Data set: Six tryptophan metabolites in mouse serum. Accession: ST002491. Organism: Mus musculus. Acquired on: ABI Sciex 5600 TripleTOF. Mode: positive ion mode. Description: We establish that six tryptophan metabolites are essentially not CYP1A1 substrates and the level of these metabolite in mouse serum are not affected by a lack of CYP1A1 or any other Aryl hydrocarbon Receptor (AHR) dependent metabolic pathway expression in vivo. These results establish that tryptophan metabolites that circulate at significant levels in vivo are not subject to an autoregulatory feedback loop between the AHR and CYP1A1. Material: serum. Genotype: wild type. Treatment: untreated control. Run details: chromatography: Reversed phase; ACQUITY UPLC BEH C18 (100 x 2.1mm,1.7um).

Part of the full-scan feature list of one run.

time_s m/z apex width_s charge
38 310.8464 9.4e1 17 -
38 253.1803 9.3e1 21 -
38 336.1302 8.9e1 40 -
38 356.0708 8.9e1 21 -
38 113.0592 6.9e1 33 -
38 301.0766 6.5e1 21 -
38 195.1010 5.9e1 14 -
45 194.1174 1.5e3 14 -
45 403.2309 1.5e2 21 -
45 173.0780 1.5e2 19 -
45 249.1850 1.4e2 31 -
45 258.1395 1.2e2 17 -
45 214.1128 1.0e2 14 -
45 286.1363 9.9e1 14 -
48 547.3455 5.3e2 10 -
48 191.9371 4.6e2 10 -
48 251.1862 4.1e2 12 -
48 425.3143 3.4e2 19 -
48 511.3485 3.4e2 10 -
48 467.3221 3.0e2 14 1
48 256.0811 2.9e2 14 -
48 310.2293 2.7e2 10 -
48 415.2306 2.7e2 17 -
48 140.9935 2.2e2 19 -
48 426.3121 2.1e2 12 -
48 171.9925 2.0e2 12 -
48 284.8356 1.7e2 7 -
48 337.2256 1.7e2 12 -
48 178.1241 1.5e2 10 -
48 528.3778 1.3e2 10 -
48 186.9813 1.2e2 33 -
48 432.2651 9.5e1 24 -
48 165.0899 8.8e1 29 -
48 87.0439 8.0e1 31 -
48 64.0054 7.3e1 36 -
48 174.9553 6.8e1 14 -
52 146.1652 7.7e2 10 -
52 62.0235 3.8e2 7 -
64 156.0774 1.9e3 17 -
69 173.0423 2.0e3 7 -
